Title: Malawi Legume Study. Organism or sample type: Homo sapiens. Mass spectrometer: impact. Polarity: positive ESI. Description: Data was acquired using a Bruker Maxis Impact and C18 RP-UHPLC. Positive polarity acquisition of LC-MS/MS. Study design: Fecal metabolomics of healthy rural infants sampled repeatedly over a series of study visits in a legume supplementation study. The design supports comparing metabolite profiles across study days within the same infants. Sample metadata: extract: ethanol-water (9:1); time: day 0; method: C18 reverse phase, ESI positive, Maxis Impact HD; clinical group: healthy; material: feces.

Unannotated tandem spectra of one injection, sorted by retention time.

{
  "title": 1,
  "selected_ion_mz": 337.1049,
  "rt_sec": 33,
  "moz": [99.046, 174.062, 209.050, 211.144, 217.060, 278.285, 321.150, 322.129, 330.912, 337.103],
  "int": [8, 8, 6, 10, 7, 7, 14, 8, 7, 100]
}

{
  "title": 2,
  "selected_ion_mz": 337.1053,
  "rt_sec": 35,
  "moz": [116.067, 127.042, 157.078, 165.050, 175.082, 230.994, 281.154, 331.212, 332.219, 337.105],
  "int": [4, 4, 5, 3, 4, 4, 6, 4, 3, 100]
}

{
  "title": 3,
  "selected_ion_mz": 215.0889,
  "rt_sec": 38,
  "moz": [103.081, 116.071, 130.990, 132.905, 155.023, 164.082, 187.099, 197.051, 203.907, 215.090],
  "int": [10, 14, 10, 11, 9, 10, 10, 9, 9, 100]
}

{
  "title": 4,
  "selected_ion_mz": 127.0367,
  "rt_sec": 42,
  "moz": [82.069, 84.962, 102.960, 110.055, 120.981, 121.030, 127.040],
  "int": [4, 11, 2, 4, 12, 4, 100]
}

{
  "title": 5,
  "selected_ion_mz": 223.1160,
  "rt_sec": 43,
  "moz": [118.066, 119.075, 120.081, 158.095, 176.107, 177.109],
  "int": [5, 9, 5, 15, 100, 8]
}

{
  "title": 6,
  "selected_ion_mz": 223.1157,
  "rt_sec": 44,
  "moz": [118.064, 119.073, 158.095, 176.106, 177.110],
  "int": [7, 10, 21, 100, 11]
}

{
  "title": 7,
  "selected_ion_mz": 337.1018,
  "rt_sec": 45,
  "moz": [174.092, 192.103, 193.103, 194.108, 249.075, 255.993, 290.080, 317.064, 335.165, 337.106],
  "int": [2, 11, 2, 2, 2, 1, 2, 2, 7, 100]
}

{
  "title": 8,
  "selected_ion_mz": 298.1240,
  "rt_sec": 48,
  "moz": [150.032, 168.098, 179.077, 211.144, 242.987, 250.923, 253.961, 257.243, 268.996, 298.127],
  "int": [10, 13, 11, 9, 8, 8, 10, 13, 8, 100]
}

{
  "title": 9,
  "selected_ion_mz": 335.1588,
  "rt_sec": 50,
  "moz": [135.068, 141.994, 150.059, 153.953, 174.095, 175.083, 192.103, 193.107, 200.996, 328.912],
  "int": [22, 17, 30, 15, 15, 17, 100, 21, 17, 18]
}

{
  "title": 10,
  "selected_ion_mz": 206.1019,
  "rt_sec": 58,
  "moz": [118.064, 132.080, 143.073, 144.082, 146.059, 147.065, 159.089, 188.070, 189.073, 190.076],
  "int": [9, 8, 6, 10, 35, 6, 9, 100, 12, 5]
}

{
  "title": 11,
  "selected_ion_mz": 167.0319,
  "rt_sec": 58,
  "moz": [84.960, 97.986, 103.978, 113.962, 120.082, 125.988, 140.982, 143.996, 144.052, 162.008],
  "int": [100, 9, 9, 9, 21, 27, 10, 68, 14, 29]
}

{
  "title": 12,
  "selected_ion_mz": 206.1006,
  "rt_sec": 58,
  "moz": [118.064, 142.064, 143.069, 144.080, 146.059, 159.093, 188.071, 189.076],
  "int": [10, 5, 5, 13, 40, 8, 100, 6]
}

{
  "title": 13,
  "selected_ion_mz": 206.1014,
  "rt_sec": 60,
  "moz": [118.066, 142.068, 146.060, 159.094, 188.071, 189.076],
  "int": [11, 6, 27, 12, 100, 13]
}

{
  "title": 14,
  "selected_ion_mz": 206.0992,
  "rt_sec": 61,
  "moz": [117.059, 118.067, 143.073, 144.081, 146.060, 147.059, 159.090, 170.060, 188.070, 189.076],
  "int": [5, 10, 8, 17, 34, 5, 11, 6, 100, 20]
}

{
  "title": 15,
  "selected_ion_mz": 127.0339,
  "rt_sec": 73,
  "moz": [84.932, 84.960, 85.041, 102.971, 108.046, 109.029, 110.061, 110.967, 120.981],
  "int": [9, 100, 7, 16, 10, 28, 8, 8, 39]
}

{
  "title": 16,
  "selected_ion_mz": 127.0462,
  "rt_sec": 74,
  "moz": [79.001, 81.034, 82.065, 84.043, 84.960, 99.041],
  "int": [50, 50, 94, 48, 100, 61]
}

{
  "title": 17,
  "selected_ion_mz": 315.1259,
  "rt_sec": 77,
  "moz": [105.034, 135.116, 149.060, 150.061, 151.065, 189.856, 192.942, 229.069, 265.067, 266.973],
  "int": [21, 6, 100, 15, 6, 6, 7, 5, 6, 5]
}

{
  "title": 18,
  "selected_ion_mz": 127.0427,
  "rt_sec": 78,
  "moz": [84.961, 102.970, 104.974, 108.046, 109.033, 110.065, 112.025, 112.970, 118.973, 127.040],
  "int": [38, 15, 5, 5, 13, 4, 7, 5, 5, 100]
}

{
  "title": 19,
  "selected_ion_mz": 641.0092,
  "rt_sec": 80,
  "moz": [298.020, 330.000, 413.427, 451.449, 459.512, 474.889, 525.944, 562.003, 602.014, 641.009],
  "int": [61, 73, 67, 73, 84, 61, 86, 65, 100, 65]
}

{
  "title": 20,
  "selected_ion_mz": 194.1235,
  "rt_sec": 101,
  "moz": [89.057, 116.006, 135.048, 148.992, 170.971, 170.992, 172.089, 172.940, 176.992, 179.078],
  "int": [37, 100, 70, 53, 37, 33, 33, 50, 42, 48]
}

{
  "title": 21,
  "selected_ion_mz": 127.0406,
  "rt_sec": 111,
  "moz": [84.961, 85.074, 85.963, 88.024, 102.971, 108.042, 109.028, 120.983, 127.039],
  "int": [55, 4, 3, 5, 15, 10, 3, 9, 100]
}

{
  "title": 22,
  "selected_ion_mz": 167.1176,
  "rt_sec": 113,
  "moz": [84.961, 102.971, 120.977, 123.096, 125.989, 131.027, 143.997, 149.105, 162.005, 167.118],
  "int": [100, 31, 9, 9, 22, 8, 28, 9, 11, 79]
}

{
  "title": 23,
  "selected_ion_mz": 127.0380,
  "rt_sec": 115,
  "moz": [81.039, 84.082, 84.961, 102.950, 109.032, 110.016, 120.980, 127.039],
  "int": [6, 4, 16, 5, 13, 3, 4, 100]
}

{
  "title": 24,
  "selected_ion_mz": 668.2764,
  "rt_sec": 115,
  "moz": [129.057, 168.072, 290.143, 319.136, 373.930, 395.968, 494.136, 522.225, 548.065, 622.023],
  "int": [12, 18, 12, 17, 12, 11, 11, 26, 11, 100]
}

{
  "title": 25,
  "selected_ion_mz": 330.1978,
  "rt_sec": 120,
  "moz": [86.097, 98.060, 126.057, 149.060, 156.076, 183.148, 211.142, 274.156, 312.191, 330.195],
  "int": [95, 32, 41, 98, 76, 100, 97, 81, 79, 81]
}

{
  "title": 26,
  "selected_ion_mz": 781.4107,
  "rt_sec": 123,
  "moz": [187.109, 199.110, 229.115, 355.200, 367.196, 410.213, 553.308, 595.322, 644.008, 781.409],
  "int": [30, 13, 21, 22, 13, 11, 16, 14, 14, 100]
}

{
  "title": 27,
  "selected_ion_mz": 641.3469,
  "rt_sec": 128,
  "moz": [199.144, 217.120, 314.131, 314.176, 381.209, 415.223, 526.132, 605.793, 638.274, 641.355],
  "int": [24, 31, 20, 100, 23, 20, 21, 24, 22, 41]
}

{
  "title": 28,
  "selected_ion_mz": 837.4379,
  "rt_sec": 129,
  "moz": [128.108, 187.098, 199.106, 257.143, 285.154, 355.198, 367.199, 700.728, 820.443, 837.439],
  "int": [23, 21, 20, 15, 16, 17, 32, 14, 14, 100]
}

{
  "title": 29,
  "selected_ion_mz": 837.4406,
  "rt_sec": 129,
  "moz": [128.108, 187.106, 204.093, 278.145, 285.153, 355.192, 367.200, 456.248, 553.302, 837.440],
  "int": [18, 57, 9, 13, 12, 23, 24, 11, 17, 100]
}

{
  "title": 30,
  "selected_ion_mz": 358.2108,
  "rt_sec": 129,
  "moz": [126.060, 142.124, 156.076, 239.173, 267.166, 293.844, 309.093, 312.201, 352.196, 358.214],
  "int": [12, 100, 21, 12, 15, 9, 11, 13, 33, 14]
}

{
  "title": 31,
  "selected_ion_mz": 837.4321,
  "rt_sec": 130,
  "moz": [128.108, 187.107, 227.110, 258.156, 285.152, 356.191, 367.197, 553.293, 553.323, 837.436],
  "int": [13, 54, 17, 16, 28, 20, 49, 26, 21, 100]
}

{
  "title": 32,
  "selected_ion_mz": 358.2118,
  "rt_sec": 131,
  "moz": [98.058, 126.055, 142.123, 143.127, 156.075, 163.073, 195.108, 274.157, 312.165, 358.212],
  "int": [8, 12, 100, 16, 23, 6, 7, 8, 7, 23]
}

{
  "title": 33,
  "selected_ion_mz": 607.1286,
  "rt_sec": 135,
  "moz": [172.977, 181.115, 196.980, 257.973, 268.136, 323.169, 337.104, 338.107, 344.994, 564.993],
  "int": [8, 7, 8, 8, 8, 8, 100, 37, 10, 11]
}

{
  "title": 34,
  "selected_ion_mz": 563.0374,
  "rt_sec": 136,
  "moz": [156.011, 226.108, 271.030, 293.012, 294.018, 295.015, 313.164, 316.150, 334.026, 382.103],
  "int": [7, 4, 6, 100, 11, 14, 4, 4, 4, 5]
}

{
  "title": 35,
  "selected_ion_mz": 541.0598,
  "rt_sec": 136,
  "moz": [154.086, 156.011, 157.014, 174.033, 247.993, 259.026, 271.032, 272.031, 273.025, 411.065],
  "int": [5, 30, 6, 4, 4, 4, 100, 13, 9, 4]
}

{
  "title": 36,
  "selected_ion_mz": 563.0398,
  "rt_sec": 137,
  "moz": [140.018, 268.858, 271.035, 292.978, 293.013, 294.019, 294.996, 295.022, 326.993, 334.048],
  "int": [5, 4, 10, 5, 100, 16, 5, 11, 5, 5]
}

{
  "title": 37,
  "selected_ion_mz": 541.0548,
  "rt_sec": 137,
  "moz": [108.045, 126.056, 156.012, 271.033, 272.032, 273.026, 309.696, 363.022, 459.052, 534.254],
  "int": [7, 5, 47, 100, 19, 13, 5, 6, 7, 7]
}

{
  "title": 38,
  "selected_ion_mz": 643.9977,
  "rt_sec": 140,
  "moz": [90.066, 126.055, 204.147, 228.133, 269.049, 378.839, 436.820, 562.675, 607.868, 641.998],
  "int": [97, 94, 86, 94, 86, 100, 86, 91, 94, 97]
}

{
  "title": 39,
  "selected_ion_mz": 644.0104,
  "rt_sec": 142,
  "moz": [116.070, 168.068, 295.099, 359.897, 442.100, 495.294, 602.024, 602.063, 611.588, 644.012],
  "int": [10, 12, 8, 11, 8, 12, 12, 9, 11, 100]
}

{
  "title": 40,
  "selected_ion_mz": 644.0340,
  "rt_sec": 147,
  "moz": [204.090, 268.128, 298.970, 314.180, 382.094, 485.810, 508.614, 581.112, 594.591, 641.000],
  "int": [69, 92, 61, 61, 57, 69, 100, 65, 84, 78]
}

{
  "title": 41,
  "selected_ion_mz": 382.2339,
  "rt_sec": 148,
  "moz": [126.095, 195.111, 196.116, 203.021, 235.146, 253.158, 254.168, 269.187, 369.203, 382.233],
  "int": [7, 15, 11, 8, 8, 22, 9, 9, 9, 100]
}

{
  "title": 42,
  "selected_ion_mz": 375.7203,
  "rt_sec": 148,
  "moz": [86.094, 110.073, 118.002, 156.078, 166.122, 167.127, 194.119, 195.120, 351.907, 375.718],
  "int": [19, 35, 12, 28, 18, 15, 19, 9, 10, 100]
}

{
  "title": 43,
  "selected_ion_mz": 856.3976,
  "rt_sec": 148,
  "moz": [138.056, 168.067, 186.076, 204.090, 215.141, 252.146, 366.138, 367.186, 383.233, 581.327],
  "int": [51, 23, 20, 56, 42, 17, 100, 16, 18, 16]
}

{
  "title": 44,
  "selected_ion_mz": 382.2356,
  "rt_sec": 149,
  "moz": [140.070, 168.949, 177.054, 195.122, 213.042, 215.138, 221.122, 235.147, 253.159, 382.233],
  "int": [11, 11, 10, 12, 11, 13, 11, 20, 20, 100]
}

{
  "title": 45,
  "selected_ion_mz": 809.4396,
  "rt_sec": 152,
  "moz": [181.098, 215.139, 339.206, 367.198, 368.200, 377.961, 383.229, 581.325, 644.019, 809.441],
  "int": [14, 28, 8, 14, 9, 8, 18, 14, 11, 100]
}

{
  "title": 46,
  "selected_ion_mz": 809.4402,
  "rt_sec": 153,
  "moz": [171.108, 181.100, 199.109, 215.138, 229.118, 339.204, 367.201, 383.233, 581.336, 809.440],
  "int": [13, 11, 8, 46, 8, 10, 8, 17, 13, 100]
}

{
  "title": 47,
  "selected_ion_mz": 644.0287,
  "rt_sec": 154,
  "moz": [194.988, 239.134, 248.982, 250.020, 375.396, 483.075, 515.264, 521.203, 619.604, 622.053],
  "int": [38, 48, 44, 100, 48, 39, 46, 39, 42, 45]
}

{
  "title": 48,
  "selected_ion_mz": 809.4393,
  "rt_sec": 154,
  "moz": [126.058, 199.108, 215.139, 216.145, 230.120, 367.196, 383.230, 429.194, 581.334, 809.439],
  "int": [9, 9, 44, 12, 9, 22, 17, 9, 12, 100]
}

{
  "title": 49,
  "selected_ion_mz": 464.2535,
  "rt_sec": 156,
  "moz": [146.932, 244.933, 286.025, 291.145, 311.996, 343.159, 347.177, 369.925, 462.236, 464.247],
  "int": [8, 9, 10, 8, 8, 11, 9, 8, 15, 100]
}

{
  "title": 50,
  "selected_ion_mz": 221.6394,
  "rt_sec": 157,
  "moz": [107.050, 108.055, 112.994, 121.068, 133.040, 151.088, 167.025, 188.074, 206.116, 214.089],
  "int": [100, 15, 10, 11, 10, 13, 11, 12, 22, 10]
}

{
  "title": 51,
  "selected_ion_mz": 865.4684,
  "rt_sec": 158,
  "moz": [128.107, 215.139, 257.147, 278.149, 285.144, 367.200, 368.202, 383.229, 581.328, 865.469],
  "int": [20, 72, 22, 16, 40, 62, 29, 16, 31, 100]
}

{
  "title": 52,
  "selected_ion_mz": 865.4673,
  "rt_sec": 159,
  "moz": [128.109, 199.107, 215.139, 216.147, 285.143, 367.195, 383.232, 483.240, 581.320, 865.469],
  "int": [10, 13, 32, 6, 17, 28, 16, 9, 12, 100]
}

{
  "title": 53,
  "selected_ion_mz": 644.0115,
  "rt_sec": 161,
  "moz": [194.079, 330.064, 517.571, 547.417, 569.731, 570.226, 602.017, 636.250, 640.990, 644.012],
  "int": [6, 7, 7, 6, 7, 7, 6, 6, 8, 100]
}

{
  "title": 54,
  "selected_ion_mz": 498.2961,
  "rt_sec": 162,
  "moz": [128.108, 205.136, 206.116, 220.133, 277.191, 333.220, 350.243, 425.232, 495.259, 498.297],
  "int": [38, 8, 21, 7, 7, 7, 6, 10, 7, 100]
}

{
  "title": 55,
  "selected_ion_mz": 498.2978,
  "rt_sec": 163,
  "moz": [128.107, 205.135, 206.118, 277.192, 313.659, 332.231, 350.246, 425.236, 496.289, 498.294],
  "int": [43, 9, 27, 6, 4, 8, 6, 4, 4, 100]
}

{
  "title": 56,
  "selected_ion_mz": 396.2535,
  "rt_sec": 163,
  "moz": [142.125, 166.090, 183.117, 193.138, 221.141, 267.164, 268.178, 278.047, 279.171, 396.249],
  "int": [6, 8, 8, 6, 6, 16, 9, 7, 6, 100]
}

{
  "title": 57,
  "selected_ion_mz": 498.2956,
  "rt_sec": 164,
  "moz": [128.108, 129.111, 202.090, 206.117, 277.184, 332.237, 350.239, 425.248, 496.262, 498.296],
  "int": [12, 10, 6, 28, 7, 8, 9, 8, 7, 100]
}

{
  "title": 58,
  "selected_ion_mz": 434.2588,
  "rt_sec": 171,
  "moz": [86.100, 119.048, 147.045, 203.127, 204.103, 221.125, 275.170, 292.204, 319.281, 432.696],
  "int": [8, 14, 100, 7, 26, 7, 26, 55, 7, 11]
}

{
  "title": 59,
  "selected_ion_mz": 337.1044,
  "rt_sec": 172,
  "moz": [86.097, 99.058, 109.078, 120.082, 132.104, 189.243, 261.150, 332.905, 335.184, 337.105],
  "int": [1, 1, 1, 1, 1, 1, 1, 1, 1, 100]
}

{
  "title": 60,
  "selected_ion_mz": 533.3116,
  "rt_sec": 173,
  "moz": [140.920, 147.042, 206.118, 207.127, 220.135, 312.959, 425.247, 427.766, 461.228, 533.313],
  "int": [6, 9, 37, 9, 12, 9, 18, 7, 6, 100]
}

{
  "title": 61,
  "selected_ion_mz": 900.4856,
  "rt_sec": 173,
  "moz": [169.098, 204.085, 292.168, 312.135, 320.162, 371.190, 454.972, 460.390, 599.037, 900.487],
  "int": [17, 11, 43, 11, 35, 19, 12, 11, 11, 100]
}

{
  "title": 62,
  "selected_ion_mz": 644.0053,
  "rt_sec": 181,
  "moz": [169.055, 177.050, 199.151, 287.151, 462.865, 480.280, 540.233, 553.435, 628.067, 644.010],
  "int": [13, 10, 10, 11, 13, 13, 11, 11, 12, 100]
}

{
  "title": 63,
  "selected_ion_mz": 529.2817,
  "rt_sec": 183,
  "moz": [147.045, 204.102, 205.110, 218.117, 258.145, 275.176, 276.178, 421.216, 422.210, 529.279],
  "int": [100, 65, 16, 19, 12, 22, 11, 37, 22, 67]
}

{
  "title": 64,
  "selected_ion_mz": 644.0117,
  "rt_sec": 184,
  "moz": [182.084, 285.008, 293.983, 326.176, 397.031, 469.256, 531.952, 640.570, 642.352, 644.011],
  "int": [10, 11, 11, 11, 10, 11, 12, 17, 10, 100]
}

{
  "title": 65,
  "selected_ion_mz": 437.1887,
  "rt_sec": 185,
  "moz": [140.067, 177.055, 204.111, 266.149, 350.671, 356.163, 362.672, 385.230, 392.990, 409.997],
  "int": [65, 100, 61, 84, 61, 52, 58, 60, 60, 52]
}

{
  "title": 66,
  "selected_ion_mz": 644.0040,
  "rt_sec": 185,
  "moz": [183.151, 247.935, 326.084, 397.104, 446.673, 541.055, 548.614, 560.489, 571.532, 640.988],
  "int": [65, 65, 100, 69, 67, 88, 63, 65, 65, 69]
}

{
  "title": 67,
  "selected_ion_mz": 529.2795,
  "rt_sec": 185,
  "moz": [147.046, 203.986, 204.102, 205.101, 218.124, 275.175, 276.181, 421.210, 422.216, 529.283],
  "int": [100, 13, 95, 21, 19, 27, 20, 37, 21, 83]
}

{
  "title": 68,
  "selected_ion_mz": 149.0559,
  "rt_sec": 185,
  "moz": [77.039, 113.991, 122.021, 126.031, 130.089, 133.079, 136.049, 140.951],
  "int": [44, 69, 38, 40, 44, 49, 100, 33]
}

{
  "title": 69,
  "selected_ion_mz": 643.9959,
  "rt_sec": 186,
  "moz": [133.102, 136.033, 340.038, 380.015, 387.186, 519.211, 525.633, 545.078, 546.095, 642.285],
  "int": [100, 46, 41, 49, 51, 51, 57, 42, 43, 42]
}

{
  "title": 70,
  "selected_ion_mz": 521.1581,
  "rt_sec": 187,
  "moz": [145.028, 149.060, 163.040, 166.057, 177.055, 178.061, 265.152, 441.218, 519.283, 521.164],
  "int": [32, 13, 14, 13, 100, 29, 22, 21, 11, 65]
}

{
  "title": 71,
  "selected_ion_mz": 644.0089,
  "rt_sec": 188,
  "moz": [269.135, 272.995, 388.915, 416.041, 445.900, 560.231, 580.609, 642.001, 642.273, 644.011],
  "int": [10, 10, 12, 17, 10, 16, 11, 11, 11, 100]
}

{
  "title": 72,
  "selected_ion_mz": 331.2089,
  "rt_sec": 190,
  "moz": [112.075, 149.060, 151.125, 163.043, 178.088, 196.090, 213.119, 249.092, 329.197, 331.209],
  "int": [7, 25, 6, 5, 5, 5, 5, 6, 13, 100]
}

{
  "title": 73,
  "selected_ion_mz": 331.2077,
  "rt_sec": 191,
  "moz": [122.100, 149.059, 168.109, 185.053, 213.150, 310.157, 313.170, 322.661, 329.193, 331.209],
  "int": [2, 10, 2, 2, 2, 2, 3, 2, 8, 100]
}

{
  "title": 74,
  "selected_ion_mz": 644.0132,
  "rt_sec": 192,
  "moz": [146.059, 155.100, 217.008, 343.216, 395.175, 512.578, 535.415, 549.885, 602.025, 644.011],
  "int": [10, 11, 8, 10, 10, 10, 10, 8, 11, 100]
}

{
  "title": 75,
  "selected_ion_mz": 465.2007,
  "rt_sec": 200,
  "moz": [118.001, 181.102, 285.162, 342.082, 344.176, 355.225, 387.015, 397.058, 463.184, 465.205],
  "int": [7, 7, 15, 6, 18, 7, 7, 6, 7, 100]
}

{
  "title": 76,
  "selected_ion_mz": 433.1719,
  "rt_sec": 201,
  "moz": [143.064, 236.047, 250.957, 353.988, 382.010, 406.319, 408.306, 411.961, 412.654, 433.174],
  "int": [10, 10, 10, 9, 12, 9, 15, 11, 12, 100]
}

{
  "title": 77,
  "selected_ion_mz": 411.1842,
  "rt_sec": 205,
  "moz": [145.028, 147.044, 177.053, 235.145, 265.152, 266.151, 331.080, 342.945, 350.781, 378.115],
  "int": [13, 15, 100, 25, 28, 13, 13, 10, 12, 10]
}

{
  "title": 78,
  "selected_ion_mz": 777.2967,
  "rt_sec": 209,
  "moz": [314.089, 427.355, 448.164, 463.113, 463.183, 464.187, 465.193, 502.045, 651.092, 734.380],
  "int": [7, 8, 11, 13, 100, 24, 11, 6, 6, 6]
}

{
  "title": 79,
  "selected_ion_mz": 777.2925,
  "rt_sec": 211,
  "moz": [336.147, 373.995, 415.108, 463.124, 463.185, 464.190, 584.047, 628.101, 694.493, 774.412],
  "int": [12, 10, 11, 14, 100, 37, 10, 10, 11, 12]
}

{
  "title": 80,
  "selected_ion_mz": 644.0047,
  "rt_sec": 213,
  "moz": [163.035, 202.132, 305.120, 476.537, 487.491, 593.072, 640.996, 641.252, 641.300, 644.012],
  "int": [12, 10, 10, 13, 10, 11, 13, 13, 10, 100]
}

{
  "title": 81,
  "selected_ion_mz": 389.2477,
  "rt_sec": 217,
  "moz": [136.079, 163.157, 183.114, 222.792, 250.971, 353.250, 354.250, 371.258, 387.232, 389.253],
  "int": [7, 8, 9, 7, 10, 19, 13, 18, 46, 100]
}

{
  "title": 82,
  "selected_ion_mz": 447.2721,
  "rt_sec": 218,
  "moz": [140.072, 213.113, 213.163, 245.129, 283.139, 311.019, 332.883, 354.016, 412.291, 447.272],
  "int": [8, 8, 8, 8, 12, 8, 8, 8, 8, 100]
}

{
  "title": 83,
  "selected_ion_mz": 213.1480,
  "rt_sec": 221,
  "moz": [84.960, 89.948, 102.969, 125.984, 162.006, 177.038, 189.054, 190.078, 195.085, 202.975],
  "int": [83, 52, 69, 100, 67, 58, 58, 60, 62, 58]
}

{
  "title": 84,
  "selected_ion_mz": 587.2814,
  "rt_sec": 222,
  "moz": [164.072, 343.125, 343.167, 344.168, 345.170, 464.217],
  "int": [6, 9, 100, 18, 5, 4]
}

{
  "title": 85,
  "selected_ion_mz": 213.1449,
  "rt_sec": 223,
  "moz": [84.959, 119.012, 131.084, 143.997, 158.052, 158.080, 171.016, 172.048, 179.025, 213.145],
  "int": [12, 7, 5, 13, 5, 5, 6, 5, 5, 100]
}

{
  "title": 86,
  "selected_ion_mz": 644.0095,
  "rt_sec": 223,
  "moz": [385.796, 458.062, 467.698, 485.251, 530.648, 560.990, 576.669, 625.343, 641.008, 644.013],
  "int": [11, 9, 10, 9, 10, 15, 11, 10, 14, 100]
}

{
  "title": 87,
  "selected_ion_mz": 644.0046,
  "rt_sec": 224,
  "moz": [103.054, 220.012, 246.017, 351.028, 422.117, 487.022, 558.737, 622.009, 634.761, 644.011],
  "int": [11, 10, 9, 9, 9, 10, 9, 9, 10, 100]
}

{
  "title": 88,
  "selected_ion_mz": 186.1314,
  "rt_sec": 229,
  "moz": [95.018, 140.094, 141.094, 145.100, 146.102, 153.962, 163.115, 164.119, 181.124, 181.950],
  "int": [8, 8, 12, 10, 9, 11, 100, 11, 39, 14]
}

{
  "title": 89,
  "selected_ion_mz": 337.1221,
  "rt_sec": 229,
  "moz": [155.085, 158.085, 167.027, 215.130, 227.107, 246.906, 267.984, 282.077, 312.067, 318.841],
  "int": [60, 63, 84, 74, 79, 66, 63, 74, 84, 100]
}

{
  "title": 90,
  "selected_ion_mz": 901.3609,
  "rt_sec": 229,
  "moz": [110.088, 177.040, 231.143, 622.024, 633.457, 769.340, 773.310, 821.076, 887.884, 901.368],
  "int": [10, 9, 9, 10, 10, 10, 12, 10, 10, 100]
}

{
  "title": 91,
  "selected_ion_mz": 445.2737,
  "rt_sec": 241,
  "moz": [122.102, 162.097, 173.016, 231.091, 260.173, 264.082, 297.933, 297.975, 364.164, 443.268],
  "int": [98, 88, 76, 98, 93, 69, 69, 69, 100, 86]
}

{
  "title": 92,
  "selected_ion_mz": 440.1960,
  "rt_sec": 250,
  "moz": [145.027, 177.056, 178.051, 179.062, 200.140, 308.070, 325.127, 383.293, 406.835, 423.489],
  "int": [27, 100, 10, 14, 10, 19, 10, 10, 13, 15]
}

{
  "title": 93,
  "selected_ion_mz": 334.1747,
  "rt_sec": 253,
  "moz": [149.061, 205.129, 225.028, 225.947, 272.932, 273.137, 287.054, 289.935, 298.909, 308.020],
  "int": [100, 60, 67, 71, 52, 79, 65, 50, 54, 54]
}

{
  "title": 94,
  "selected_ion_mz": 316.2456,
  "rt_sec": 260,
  "moz": [85.030, 105.034, 149.006, 149.027, 149.061, 150.068, 183.050, 246.113, 258.807, 316.248],
  "int": [27, 9, 4, 9, 53, 11, 3, 4, 4, 100]
}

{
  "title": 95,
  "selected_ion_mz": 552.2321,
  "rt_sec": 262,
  "moz": [263.108, 299.128, 395.229, 413.238, 414.241, 431.246, 493.188, 511.200, 529.214, 530.219],
  "int": [8, 8, 21, 34, 11, 24, 33, 10, 100, 28]
}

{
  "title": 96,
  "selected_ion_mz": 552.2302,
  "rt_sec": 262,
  "moz": [175.140, 395.225, 413.237, 414.239, 431.246, 493.192, 511.201, 512.207, 529.212, 530.220],
  "int": [9, 17, 62, 13, 15, 25, 29, 20, 100, 30]
}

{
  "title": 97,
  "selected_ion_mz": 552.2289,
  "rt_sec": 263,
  "moz": [395.226, 413.236, 414.244, 431.252, 432.249, 493.196, 511.204, 512.200, 529.215, 530.217],
  "int": [18, 66, 18, 21, 14, 24, 34, 17, 100, 28]
}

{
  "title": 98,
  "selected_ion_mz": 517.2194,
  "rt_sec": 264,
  "moz": [142.939, 160.950, 213.138, 277.106, 409.236, 431.264, 472.984, 479.271, 483.049, 517.220],
  "int": [100, 13, 10, 8, 8, 9, 8, 11, 9, 60]
}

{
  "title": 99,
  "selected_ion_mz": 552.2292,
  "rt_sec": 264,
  "moz": [395.224, 413.236, 431.244, 493.194, 494.202, 511.202, 512.200, 529.214, 530.212, 531.218],
  "int": [18, 37, 19, 21, 9, 29, 11, 100, 29, 10]
}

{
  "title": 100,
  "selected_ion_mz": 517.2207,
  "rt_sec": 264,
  "moz": [107.087, 140.065, 142.938, 160.944, 209.122, 299.144, 357.245, 429.236, 473.032, 517.221],
  "int": [7, 7, 100, 17, 8, 9, 10, 9, 10, 57]
}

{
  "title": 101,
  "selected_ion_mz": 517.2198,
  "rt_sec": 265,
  "moz": [142.938, 144.943, 160.950, 275.198, 299.138, 299.946, 357.272, 444.266, 481.024, 517.224],
  "int": [100, 12, 26, 11, 27, 12, 17, 14, 11, 60]
}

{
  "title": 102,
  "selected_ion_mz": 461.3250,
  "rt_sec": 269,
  "moz": [184.075, 270.166, 303.092, 383.196, 389.004, 390.209, 399.682, 440.285, 457.113, 461.323],
  "int": [7, 6, 6, 6, 6, 7, 6, 7, 6, 100]
}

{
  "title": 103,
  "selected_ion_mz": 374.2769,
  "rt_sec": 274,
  "moz": [159.118, 199.148, 213.164, 239.179, 245.153, 254.203, 337.254, 355.263, 356.266, 374.276],
  "int": [5, 5, 7, 8, 8, 5, 6, 100, 27, 9]
}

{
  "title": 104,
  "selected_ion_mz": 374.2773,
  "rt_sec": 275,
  "moz": [145.101, 199.148, 213.162, 239.179, 245.152, 254.203, 337.252, 355.263, 356.267, 374.277],
  "int": [6, 6, 7, 9, 6, 6, 6, 100, 29, 10]
}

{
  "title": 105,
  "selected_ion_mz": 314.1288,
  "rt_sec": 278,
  "moz": [149.060, 180.104, 222.045, 233.136, 240.059, 242.124, 292.024, 301.151, 303.185, 306.131],
  "int": [100, 71, 18, 10, 18, 8, 8, 32, 10, 9]
}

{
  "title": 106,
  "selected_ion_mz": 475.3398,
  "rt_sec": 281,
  "moz": [86.096, 195.010, 242.141, 390.116, 426.936, 457.370, 472.311, 472.339, 473.330, 475.338],
  "int": [11, 10, 9, 10, 10, 11, 12, 11, 14, 100]
}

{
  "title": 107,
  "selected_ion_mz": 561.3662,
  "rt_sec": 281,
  "moz": [145.094, 204.151, 215.178, 276.101, 284.233, 350.217, 365.319, 429.497, 483.533, 561.360],
  "int": [12, 10, 20, 10, 9, 9, 10, 11, 10, 100]
}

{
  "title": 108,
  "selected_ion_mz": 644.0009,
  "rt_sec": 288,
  "moz": [359.955, 366.426, 402.996, 405.160, 505.195, 581.378, 588.622, 602.282, 606.569, 641.038],
  "int": [57, 53, 73, 60, 50, 52, 50, 70, 53, 100]
}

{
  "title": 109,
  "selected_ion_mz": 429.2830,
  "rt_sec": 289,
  "moz": [95.086, 137.096, 255.951, 287.964, 289.152, 311.223, 335.823, 398.059, 413.170, 429.278],
  "int": [11, 8, 9, 13, 8, 11, 9, 10, 8, 100]
}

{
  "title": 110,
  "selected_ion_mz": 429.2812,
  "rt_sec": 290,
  "moz": [123.081, 162.052, 165.092, 177.062, 327.051, 331.214, 387.233, 411.287, 413.298, 429.283],
  "int": [8, 9, 11, 12, 9, 9, 9, 9, 15, 100]
}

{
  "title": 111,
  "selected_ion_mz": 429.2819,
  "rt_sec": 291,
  "moz": [147.119, 149.096, 197.128, 210.139, 369.116, 371.195, 401.657, 407.859, 413.309, 429.282],
  "int": [11, 8, 10, 8, 8, 9, 9, 9, 11, 100]
}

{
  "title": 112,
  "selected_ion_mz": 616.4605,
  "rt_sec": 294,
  "moz": [117.090, 212.918, 243.940, 245.936, 331.952, 383.323, 455.988, 477.990, 558.019, 616.455],
  "int": [69, 65, 57, 100, 64, 63, 58, 57, 54, 81]
}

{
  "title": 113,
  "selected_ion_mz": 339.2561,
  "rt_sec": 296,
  "moz": [134.102, 149.009, 165.088, 276.155, 306.143, 318.136, 337.107, 339.253],
  "int": [6, 4, 5, 4, 4, 5, 100, 15]
}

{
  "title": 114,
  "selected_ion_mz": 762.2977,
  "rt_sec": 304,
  "moz": [241.138, 271.141, 299.139, 300.142, 437.195, 457.157, 463.166, 475.174, 476.177, 477.189],
  "int": [5, 9, 100, 29, 12, 6, 6, 83, 26, 6]
}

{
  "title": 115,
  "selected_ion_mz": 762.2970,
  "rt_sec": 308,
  "moz": [184.075, 226.108, 239.118, 241.137, 299.139, 300.140, 344.178, 475.176, 476.172, 583.255],
  "int": [5, 11, 6, 13, 100, 23, 5, 69, 21, 5]
}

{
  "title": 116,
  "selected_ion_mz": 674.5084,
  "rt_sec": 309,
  "moz": [222.089, 230.045, 289.151, 389.267, 399.111, 478.441, 489.232, 655.773, 657.474, 674.499],
  "int": [27, 27, 27, 33, 29, 26, 34, 27, 36, 100]
}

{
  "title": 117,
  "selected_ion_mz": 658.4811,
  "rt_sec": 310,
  "moz": [101.098, 115.073, 117.090, 118.089, 175.134, 233.170, 407.303, 483.358, 601.779, 612.149],
  "int": [12, 28, 80, 13, 100, 19, 19, 12, 16, 18]
}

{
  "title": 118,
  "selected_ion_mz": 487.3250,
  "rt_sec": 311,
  "moz": [162.110, 355.151, 371.003, 377.202, 391.460, 398.005, 449.230, 465.236, 484.274, 487.326],
  "int": [24, 11, 16, 11, 10, 10, 12, 14, 11, 100]
}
